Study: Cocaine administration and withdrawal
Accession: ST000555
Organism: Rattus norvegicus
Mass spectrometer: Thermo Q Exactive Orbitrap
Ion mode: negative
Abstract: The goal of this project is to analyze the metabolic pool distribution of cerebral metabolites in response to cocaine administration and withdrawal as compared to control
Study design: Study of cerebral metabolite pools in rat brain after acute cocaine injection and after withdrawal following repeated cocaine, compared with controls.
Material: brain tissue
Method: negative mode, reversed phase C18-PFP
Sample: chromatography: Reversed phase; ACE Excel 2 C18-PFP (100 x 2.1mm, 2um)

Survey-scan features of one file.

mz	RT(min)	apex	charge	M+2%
198.2	3.79	7.3e3	-	-
980.8	3.80	2.0e4	1	-
984.8	3.80	9.3e3	1	-
980.1	3.81	2.0e4	-	-
820.1	3.81	1.5e4	-	-
994.4	3.81	9.7e3	1	-
454.2	3.81	7.4e3	1	-
991.1	3.82	7.6e3	1	-
789.5	3.82	5.9e3	-	-
160.9	3.82	1.5e4	-	-
205.1	3.82	1.3e4	-	-
820.6	3.82	1.3e4	-	-
936.2	3.82	1.0e4	-	-
228.3	3.82	9.1e3	-	-
281.2	3.83	1.7e4	1	-
843.6	3.83	1.1e4	1	-
936.7	3.83	9.8e3	-	-
479.3	3.83	7.8e3	1	22
439.3	3.83	5.7e3	-	-
888.3	3.84	1.4e4	1	-
887.2	3.84	8.1e3	-	-
821.6	3.85	1.9e4	-	-
989.4	3.85	1.4e4	-	-
532.4	3.85	1.4e4	-	-
601.3	3.85	1.1e4	1	-
494.2	3.85	8.7e3	1	-
547.6	3.85	7.6e3	-	-
998.8	3.86	3.1e4	1	-
364.2	3.86	1.8e4	1	-
940.4	3.86	8.5e3	1	-
249.1	3.86	7.0e3	-	-
923.0	3.86	5.7e3	-	-
363.2	3.87	1.0e4	-	-
317.2	3.87	9.4e3	-	-
570.3	3.87	2.1e4	1	-
346.1	3.87	1.5e4	1	-
940.8	3.87	7.1e3	-	-
762.5	3.88	1.4e4	-	-
609.7	3.88	1.0e4	-	-
499.3	3.88	8.5e3	1	-
307.1	3.88	7.6e3	1	-
813.6	3.88	6.1e3	-	-
808.5	3.88	6.0e3	-	-
477.3	3.89	3.0e4	1	-
650.6	3.89	1.1e4	-	-
610.0	3.89	8.0e3	-	-
813.3	3.89	6.5e3	-	-
951.4	3.89	5.8e3	-	-
930.9	3.90	9.7e3	-	-
430.3	3.90	9.1e3	-	-
994.4	3.90	7.2e3	-	-
411.3	3.90	6.9e3	-	-
513.3	3.90	6.7e3	-	-
698.0	3.91	1.3e4	-	-
250.7	3.91	1.9e4	-	-
994.9	3.91	1.9e4	1	12
614.6	3.91	7.7e3	-	-
818.5	3.92	1.1e4	-	-
373.3	3.92	7.1e3	-	-
413.3	3.93	1.4e4	-	-
852.8	3.93	1.2e4	1	-
648.3	3.93	9.7e3	-	-
639.5	3.93	9.0e3	-	-
647.7	3.94	3.8e4	-	-
586.1	3.94	1.0e4	-	-
781.6	3.94	6.9e3	1	-
907.1	3.96	2.0e4	-	-
730.7	3.96	1.7e4	1	-
265.1	3.96	1.4e4	1	-
637.1	3.96	1.1e4	-	-
739.1	3.96	8.7e3	1	-
849.3	3.96	6.7e3	1	-
544.3	3.97	6.7e3	-	-
584.7	3.97	6.2e3	-	-
274.2	3.98	1.9e4	1	-
242.2	3.98	1.5e4	-	-
896.1	3.99	8.3e3	1	-
250.4	3.99	6.0e3	-	-
298.2	4.00	9.8e3	1	-
228.9	4.00	6.8e3	-	-
958.8	4.01	1.8e4	-	-
444.3	4.01	1.1e4	1	-
557.4	4.01	1.9e4	1	19
392.3	4.02	7.0e3	-	-
282.2	4.02	6.1e3	-	-
766.3	4.03	3.1e4	1	-
697.5	4.03	5.6e3	-	-
940.8	4.04	1.3e4	1	11
883.5	4.04	9.7e3	1	26
574.7	4.04	9.3e3	-	-
930.4	4.04	6.7e3	-	-
313.2	4.04	6.4e3	-	-
332.1	4.05	3.4e4	1	12
757.7	4.05	1.4e4	-	-
415.3	4.05	5.8e3	-	-
791.5	4.05	5.8e3	1	-
442.3	4.05	1.3e4	-	-
939.9	4.05	7.4e3	-	-
989.0	4.05	6.9e3	-	-
250.9	4.06	6.0e3	-	-
825.5	4.06	5.6e3	1	-
253.1	4.07	9.2e3	1	-
909.7	4.07	8.2e3	1	-
204.1	4.07	7.6e3	-	-
377.2	4.07	9.8e3	1	-
155.2	4.08	1.5e4	-	-
983.6	4.08	6.5e3	-	-
410.3	4.09	9.8e3	-	-
920.5	4.09	5.6e3	1	-
271.3	4.10	1.6e4	1	-
637.0	4.10	9.7e3	-	-
614.9	4.10	8.7e3	-	-
313.2	4.10	5.7e3	-	-
829.7	4.10	9.5e3	1	-
399.3	4.10	7.5e3	-	-
458.3	4.10	5.7e3	-	-
824.4	4.10	5.6e3	-	-
531.3	4.11	2.9e4	1	20
593.0	4.11	1.1e4	-	-
321.2	4.11	8.9e3	1	29
552.4	4.11	6.2e3	-	-
762.1	4.11	5.8e3	1	-
585.3	4.11	5.7e3	-	-
887.4	4.11	5.6e3	-	-
274.1	4.12	2.0e4	1	7
143.1	4.12	1.7e4	-	-
853.8	4.12	9.1e3	-	-
839.4	4.12	7.1e3	-	-
401.3	4.12	7.0e3	-	-
806.5	4.12	6.1e3	-	-
931.8	4.12	5.8e3	-	-
141.1	4.13	2.3e4	-	-
442.3	4.13	1.0e4	1	-
356.3	4.13	8.9e3	-	-
544.3	4.13	8.9e3	1	-
700.8	4.14	2.0e4	1	8
616.3	4.14	1.4e4	1	-
305.3	4.14	9.1e3	1	-
294.1	4.14	8.0e3	-	-
905.4	4.14	7.9e3	1	-
939.1	4.14	6.5e3	1	-
197.1	4.15	1.0e4	-	-
127.1	4.15	7.7e3	-	-
469.3	4.15	7.1e3	-	-
768.5	4.15	1.6e4	1	-
681.7	4.15	9.4e3	-	-
974.5	4.15	8.6e3	-	-
417.2	4.15	7.9e3	1	-
557.4	4.15	5.7e3	1	-
410.3	4.16	2.4e4	1	-
229.0	4.17	7.9e3	-	-
935.7	4.17	6.9e3	-	-
253.2	4.17	6.4e3	-	-
250.7	4.18	1.9e4	-	-
196.1	4.18	1.9e4	-	-
415.3	4.18	1.8e4	1	-
502.3	4.18	1.5e4	1	-
466.3	4.18	1.1e4	-	-
528.4	4.19	1.0e4	1	-
589.4	4.19	6.5e3	-	-
791.3	4.19	2.2e4	1	-
539.2	4.20	9.9e3	1	-
257.3	4.20	9.0e3	1	-
829.2	4.20	6.3e3	-	-
332.3	4.20	5.9e3	-	-
471.3	4.21	3.5e4	1	-
385.1	4.21	2.4e4	1	-
493.3	4.21	1.3e4	1	-
235.3	4.21	6.2e3	-	-
468.3	4.22	8.8e3	-	-
596.3	4.23	7.5e3	1	23
307.3	4.23	6.5e3	1	25
414.3	4.24	3.1e4	-	-
436.3	4.24	7.1e3	-	-
310.3	4.24	6.0e3	-	-
413.3	4.26	7.5e3	-	-
804.2	4.26	1.1e4	1	-
948.3	4.26	8.2e3	-	-
431.3	4.27	1.5e4	1	-
281.2	4.28	2.6e4	1	-
431.1	4.28	2.0e4	1	-
393.2	4.28	8.2e3	-	-
986.7	4.29	1.3e4	1	-
434.2	4.29	1.2e4	1	-
228.5	4.29	8.1e3	-	-
571.5	4.30	7.6e3	1	-
274.2	4.30	6.0e3	-	-
471.3	4.31	1.3e4	1	-
347.3	4.31	1.0e4	-	-
502.3	4.31	7.5e3	1	-
962.4	4.32	8.3e3	-	-
299.2	4.32	6.9e3	1	27
842.0	4.32	5.9e3	-	-
395.3	4.34	1.9e4	1	-
487.2	4.34	1.3e4	-	-
314.1	4.34	1.2e4	-	-
423.3	4.34	2.1e4	1	-
410.3	4.34	1.2e4	-	-
228.9	4.34	9.8e3	-	-
397.3	4.34	7.9e3	-	-
